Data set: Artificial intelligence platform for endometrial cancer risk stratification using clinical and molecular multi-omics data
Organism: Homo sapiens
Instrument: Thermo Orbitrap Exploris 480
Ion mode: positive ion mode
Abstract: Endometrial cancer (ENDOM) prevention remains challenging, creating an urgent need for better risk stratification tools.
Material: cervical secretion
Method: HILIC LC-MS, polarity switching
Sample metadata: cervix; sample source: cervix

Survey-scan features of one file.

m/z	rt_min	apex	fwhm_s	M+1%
606.141	4.06	6.7e5	8	-
829.975	4.06	6.1e5	7	87
650.394	4.06	5.6e5	11	-
781.818	4.06	3.7e5	9	97
610.873	4.06	2.9e5	5	-
429.171	4.07	9.0e5	10	24
467.243	4.07	5.2e5	7	-
817.505	4.07	4.0e5	9	83
612.390	4.07	2.9e5	6	121
621.878	4.07	2.6e5	5	-
627.653	4.08	2.6e6	7	39
174.039	4.08	1.1e6	7	-
617.148	4.08	9.2e5	7	-
567.028	4.08	8.2e5	7	26
141.139	4.08	3.2e5	27	-
627.402	4.09	2.2e6	7	77
634.402	4.09	4.3e5	9	84
322.271	4.09	4.0e5	6	-
623.645	4.09	3.2e5	9	77
634.151	4.09	3.2e5	6	124
330.227	4.09	2.5e5	6	-
759.573	4.09	2.5e5	4	-
830.136	4.09	2.4e5	5	-
638.409	4.10	2.1e6	6	95
841.524	4.10	1.8e6	8	70
152.057	4.10	1.2e6	7	-
837.501	4.10	8.0e5	9	143
851.988	4.10	5.8e5	7	41
650.899	4.10	5.6e5	9	-
672.407	4.10	5.4e5	10	56
567.696	4.10	5.2e5	6	-
874.001	4.10	4.8e5	7	127
254.137	4.10	4.6e5	5	-
847.186	4.10	4.6e5	6	-
826.179	4.10	4.2e5	7	-
628.885	4.10	3.7e5	16	-
832.178	4.10	3.5e5	9	118
107.049	4.10	3.3e5	8	-
272.186	4.10	3.0e5	7	-
825.181	4.10	2.8e5	6	-
623.893	4.10	2.7e5	11	-
893.898	4.10	2.7e5	9	150
686.441	4.10	2.6e5	4	-
591.372	4.10	2.5e5	5	-
458.296	4.10	2.4e5	5	-
638.660	4.11	2.8e6	8	40
190.013	4.11	1.3e6	7	-
332.243	4.11	1.1e6	5	-
581.703	4.11	1.1e6	7	95
852.176	4.11	9.0e5	7	134
886.555	4.11	6.2e5	7	-
121.065	4.11	6.0e5	7	-
796.491	4.11	5.3e5	13	-
643.641	4.11	4.2e5	5	84
654.899	4.11	4.0e5	7	45
632.885	4.11	3.8e5	7	-
686.190	4.11	3.5e5	6	-
675.183	4.11	3.3e5	4	-
643.891	4.11	3.2e5	10	-
639.898	4.11	3.2e5	7	-
847.521	4.11	3.0e5	5	-
826.513	4.11	2.7e5	7	-
632.635	4.11	2.7e5	9	112
844.475	4.11	2.5e5	5	120
724.451	4.11	2.5e5	7	-
784.487	4.11	2.4e5	6	-
649.666	4.13	2.7e6	8	-
649.415	4.13	1.9e6	8	94
863.537	4.13	1.6e6	7	86
650.168	4.13	1.0e6	8	-
661.174	4.13	9.3e5	8	-
866.851	4.13	9.1e5	9	136
840.521	4.13	4.6e5	12	85
654.648	4.13	4.2e5	6	83
908.907	4.13	3.6e5	8	-
645.158	4.13	3.5e5	4	-
717.440	4.13	2.9e5	12	-
859.486	4.13	2.5e5	7	-
429.673	4.14	5.2e5	10	-
923.583	4.14	3.9e5	7	-
861.861	4.14	3.9e5	8	-
665.655	4.14	3.5e5	7	88
876.208	4.14	3.3e5	8	110
708.202	4.14	3.3e5	5	-
623.395	4.14	3.0e5	10	-
888.837	4.14	3.0e5	10	-
480.309	4.14	2.8e5	5	-
176.128	4.14	2.4e5	7	-
885.550	4.15	1.3e6	9	89
596.378	4.15	1.1e6	7	96
881.527	4.15	1.0e6	7	120
694.419	4.15	5.9e5	11	78
896.014	4.15	4.4e5	8	70
665.904	4.15	4.2e5	7	51
540.950	4.15	4.0e5	8	-
891.212	4.15	4.0e5	8	86
645.409	4.15	3.5e5	10	79
952.933	4.15	3.3e5	8	-
661.912	4.15	3.0e5	4	-
862.196	4.15	3.0e5	9	105
656.415	4.15	2.7e5	11	-
938.592	4.15	2.6e5	4	-
120.102	4.15	2.4e5	10	-
874.550	4.16	3.1e6	8	160
660.673	4.16	2.6e6	7	-
660.422	4.16	2.1e6	9	94
683.438	4.16	5.6e5	7	-
716.434	4.16	4.9e5	7	-
869.872	4.16	3.2e5	9	-
897.537	4.16	3.2e5	7	-
597.381	4.16	3.0e5	5	-
667.920	4.16	3.0e5	9	-
923.918	4.16	3.0e5	5	-
854.864	4.16	2.9e5	6	136
645.659	4.16	2.6e5	5	117
219.170	4.17	2.5e6	8	-
671.679	4.17	2.5e6	8	46
671.428	4.17	2.0e6	8	93
611.054	4.17	1.5e6	5	19
907.563	4.17	1.2e6	8	93
896.202	4.17	9.4e5	9	123
611.722	4.17	6.0e5	7	-
672.911	4.17	4.5e5	10	-
905.888	4.17	4.2e5	8	-
937.923	4.17	3.6e5	7	-
316.173	4.17	3.2e5	8	-
532.145	4.17	3.1e5	7	-
635.399	4.17	2.9e5	11	-
861.534	4.17	2.9e5	7	-
541.351	4.17	2.4e5	5	-
887.054	4.17	2.4e5	4	-
953.268	4.17	2.4e5	6	92
682.685	4.18	2.8e6	8	44
682.434	4.18	1.9e6	8	119
144.065	4.18	1.8e6	9	-
549.755	4.18	5.8e5	7	-
160.133	4.18	5.5e5	7	-
918.027	4.18	4.4e5	7	106
676.660	4.18	4.0e5	8	80
87.092	4.18	3.2e5	15	-
656.912	4.18	3.0e5	14	78
912.214	4.18	3.0e5	5	-
741.222	4.18	2.7e5	6	-
889.226	4.19	3.0e6	9	136
855.529	4.19	5.0e5	9	-
549.956	4.19	4.9e5	7	-
541.151	4.19	4.6e5	5	-
918.188	4.19	4.4e5	6	105
940.041	4.19	3.7e5	7	66
678.428	4.19	3.6e5	28	98
870.205	4.19	3.6e5	9	-
667.670	4.19	3.5e5	7	68
632.705	4.19	3.4e5	7	60
885.214	4.19	3.4e5	6	-
540.749	4.19	3.3e5	9	-
920.897	4.19	2.9e5	5	-
656.164	4.19	2.9e5	3	118
899.888	4.19	2.7e5	5	-
967.610	4.19	2.5e5	7	-
869.542	4.19	2.5e5	5	-
693.441	4.20	2.0e6	7	99
625.729	4.20	1.3e6	7	85
929.576	4.20	9.6e5	9	103
910.878	4.20	9.4e5	7	118
951.590	4.20	8.9e5	7	108
925.553	4.20	8.3e5	7	126
667.421	4.20	4.4e5	5	53
716.938	4.20	3.9e5	13	-
550.356	4.20	2.8e5	5	-
899.221	4.20	2.6e5	4	164
730.216	4.20	2.6e5	8	-
98.060	4.20	2.5e5	13	-
693.692	4.21	2.9e6	7	51
918.577	4.21	2.8e6	7	132
128.082	4.21	8.7e5	11	-
549.555	4.21	6.1e5	5	-
884.546	4.21	6.0e5	7	-
911.880	4.21	5.8e5	7	-
558.360	4.21	5.4e5	5	-
687.917	4.21	4.2e5	10	65
687.667	4.21	4.2e5	9	93
698.674	4.21	4.1e5	5	81
905.562	4.21	4.1e5	7	67
738.447	4.21	3.7e5	9	-
679.175	4.21	3.6e5	7	-
626.732	4.21	3.1e5	6	-
558.962	4.21	2.8e5	6	-
689.685	4.21	2.6e5	3	-
502.322	4.21	2.5e5	7	-
689.435	4.21	2.5e5	4	-
933.252	4.23	2.3e6	8	154
640.404	4.23	1.3e6	7	92
567.365	4.23	1.1e6	6	-
973.603	4.23	8.7e5	9	87
567.566	4.23	7.4e5	8	-
558.561	4.23	7.1e5	6	-
158.154	4.23	6.6e5	7	-
558.761	4.23	6.3e5	7	-
354.180	4.23	6.1e5	7	-
567.165	4.23	5.7e5	6	-
920.240	4.23	5.3e5	6	-
698.925	4.23	4.3e5	7	70
720.938	4.23	4.2e5	10	-
920.563	4.23	4.2e5	6	-
676.912	4.23	4.0e5	9	-
932.864	4.23	3.2e5	5	-
934.910	4.23	3.1e5	9	173
752.477	4.23	3.0e5	7	-
982.283	4.23	2.9e5	3	-
903.513	4.23	2.8e5	7	-
914.233	4.23	2.7e5	8	89
567.967	4.23	2.6e5	6	-
258.170	4.23	2.4e5	13	-
711.446	4.23	2.4e5	9	-
704.698	4.24	2.5e6	9	59
940.229	4.24	8.3e5	7	142
919.914	4.24	7.0e5	7	-
575.970	4.24	6.1e5	8	-
584.775	4.24	5.5e5	10	-
709.680	4.24	5.3e5	5	133
732.194	4.24	5.1e5	7	-
884.880	4.24	3.8e5	8	-
563.960	4.24	3.4e5	6	-
984.066	4.24	3.0e5	6	70
142.086	4.24	2.9e5	36	-
567.767	4.24	2.7e5	9	-
715.705	4.25	3.2e6	8	46
704.448	4.25	2.1e6	7	108
655.080	4.25	1.1e6	8	107
576.171	4.25	8.7e5	9	-
954.904	4.25	8.7e5	6	124
709.930	4.25	5.7e5	7	46
576.572	4.25	5.3e5	7	-
203.139	4.25	3.6e5	5	-
962.053	4.25	3.4e5	7	122
700.441	4.25	3.1e5	17	120
268.999	4.25	3.0e5	68	-
662.391	4.25	2.6e5	5	-
695.183	4.25	2.5e5	6	-
947.927	4.26	2.3e6	8	140
726.711	4.26	2.3e6	9	56
715.454	4.26	2.1e6	7	120
726.460	4.26	1.8e6	7	-
576.372	4.26	7.3e5	9	-
585.378	4.26	5.4e5	9	-
157.108	4.26	4.2e5	7	-
720.686	4.26	3.9e5	7	113
701.189	4.26	3.9e5	5	-
738.952	4.26	3.8e5	15	50
928.573	4.26	3.2e5	11	90
568.361	4.26	3.1e5	4	-
774.241	4.26	3.1e5	4	-
546.349	4.26	3.0e5	11	-
741.470	4.26	2.9e5	10	-
1006.079	4.26	2.8e5	5	136
712.196	4.26	2.5e5	6	-
150.077	4.27	2.3e6	7	-
962.604	4.27	1.9e6	9	135
585.177	4.27	8.7e5	5	-
969.580	4.27	8.6e5	7	99
995.616	4.27	6.3e5	7	98
731.693	4.27	5.0e5	4	-
731.944	4.27	4.6e5	9	-
676.732	4.27	2.6e5	5	108
669.755	4.28	1.1e6	7	124
584.976	4.28	9.2e5	7	-
984.589	4.28	8.5e5	7	31
593.581	4.28	6.1e5	9	-
594.182	4.28	4.9e5	9	-
985.258	4.28	4.4e5	10	-
721.437	4.28	4.3e5	7	-
742.700	4.28	3.9e5	9	90
263.176	4.28	3.3e5	17	-
722.952	4.28	3.0e5	17	114
979.599	4.28	2.9e5	3	-
727.952	4.28	2.8e5	5	-
529.089	4.28	2.6e5	9	-
976.889	4.28	2.4e5	7	-
726.962	4.29	2.2e6	8	-
593.781	4.29	1.1e6	9	-
593.982	4.29	7.9e5	9	-
984.924	4.29	7.4e5	7	-
263.139	4.29	5.0e5	5	-
570.281	4.29	3.5e5	7	-
748.474	4.30	1.9e6	8	105
737.467	4.30	1.7e6	8	122
684.431	4.30	1.1e6	7	87
602.787	4.30	1.0e6	6	-
158.129	4.30	7.2e5	35	-
742.950	4.30	5.6e5	7	68
754.208	4.30	5.4e5	5	-
1017.629	4.30	4.7e5	9	103
774.492	4.30	3.6e5	7	-
972.600	4.30	2.9e5	6	-
701.438	4.30	2.5e5	6	-
737.718	4.31	2.3e6	8	51
748.725	4.31	2.3e6	9	52
1006.964	4.31	2.0e6	7	-
977.278	4.31	1.6e6	8	150
991.954	4.31	1.5e6	7	136
759.481	4.31	1.4e6	9	141
339.289	4.31	1.4e6	8	25
546.280	4.31	1.4e6	7	28
321.202	4.31	1.1e6	7	-
602.386	4.31	7.2e5	7	-
526.314	4.31	6.3e5	6	28
984.255	4.31	5.9e5	7	-
727.464	4.31	5.8e5	9	-
998.931	4.31	5.4e5	10	123
548.298	4.31	5.3e5	7	-
506.288	4.31	4.8e5	5	-
1039.643	4.31	4.7e5	8	94
1013.606	4.31	4.7e5	8	153
1028.281	4.31	4.1e5	8	166
590.375	4.31	4.1e5	11	-
178.144	4.31	3.8e5	8	-
612.387	4.31	3.8e5	10	-
691.407	4.31	2.8e5	5	-
734.209	4.31	2.7e5	5	-
957.925	4.31	2.6e5	4	97
352.284	4.31	2.6e5	5	-
264.108	4.31	2.5e5	19	-
282.049	4.31	2.4e5	3	-
343.184	4.32	2.5e6	7	15
1007.298	4.32	1.6e6	9	-
611.392	4.32	1.2e6	8	-
252.171	4.32	1.2e6	25	14
620.197	4.32	1.1e6	9	-
602.586	4.32	1.0e6	7	-
699.106	4.32	9.4e5	7	94
1022.308	4.32	8.3e5	7	-
602.988	4.32	6.4e5	7	-
568.262	4.32	5.0e5	7	-
765.214	4.32	4.4e5	9	-
1022.642	4.32	4.2e5	9	-
562.254	4.32	4.1e5	6	-
590.244	4.32	3.2e5	4	-
739.208	4.32	3.1e5	5	-
764.713	4.32	2.8e5	8	-
1062.658	4.32	2.7e5	6	-
706.082	4.32	2.6e5	4	187
185.165	4.34	3.0e6	8	10
759.731	4.34	2.3e6	7	54
713.781	4.34	1.1e6	6	88
611.593	4.34	9.1e5	6	-
611.191	4.34	7.4e5	7	-
753.955	4.34	6.2e5	5	-
776.220	4.34	5.9e5	7	-
764.963	4.34	5.3e5	7	78
775.969	4.34	5.3e5	9	62
753.706	4.34	4.1e5	8	-
584.236	4.34	3.2e5	6	-
611.994	4.34	3.1e5	9	-
620.799	4.34	3.0e5	6	-
550.852	4.34	2.9e5	5	-
755.472	4.34	2.8e5	6	107
588.273	4.34	2.7e5	4	-
745.216	4.34	2.7e5	8	-
744.964	4.34	2.7e5	15	-
749.964	4.34	2.4e5	9	-
770.738	4.35	2.3e6	9	53
1006.631	4.35	1.1e6	8	89
522.282	4.35	1.0e6	6	26
1021.306	4.35	8.9e5	9	181
619.996	4.35	7.2e5	9	-
620.598	4.35	6.4e5	9	-
611.793	4.35	6.2e5	8	-
786.977	4.35	5.5e5	9	73
112.087	4.35	4.9e5	9	-
1037.317	4.35	3.7e5	11	-
760.966	4.35	3.6e5	5	-
744.136	4.35	3.0e5	5	-
544.264	4.35	3.0e5	5	-
782.981	4.35	2.8e5	11	-
733.959	4.35	2.8e5	7	-
626.230	4.35	2.8e5	4	-
736.101	4.35	2.7e5	5	-
783.235	4.35	2.5e5	4	-
781.744	4.36	2.0e6	9	63
770.487	4.36	1.5e6	8	110
629.002	4.36	1.3e6	8	-
306.102	4.36	1.0e6	7	-
728.457	4.36	1.0e6	7	94
1007.966	4.36	5.1e5	8	-
551.102	4.36	3.9e5	5	-
341.168	4.36	3.6e5	5	-
786.727	4.36	3.6e5	7	131
1061.654	4.36	3.3e5	11	98
1042.958	4.36	3.3e5	9	194
721.092	4.36	2.9e5	4	-
987.608	4.36	2.9e5	5	-
1037.643	4.36	2.4e5	7	-
540.095	4.36	2.4e5	6	-
792.751	4.37	2.1e6	8	60
781.493	4.37	1.3e6	8	134
637.808	4.37	1.2e6	8	-
130.097	4.37	1.2e6	9	-
743.132	4.37	1.0e6	8	96
638.008	4.37	9.7e5	9	-
629.203	4.37	9.3e5	10	-
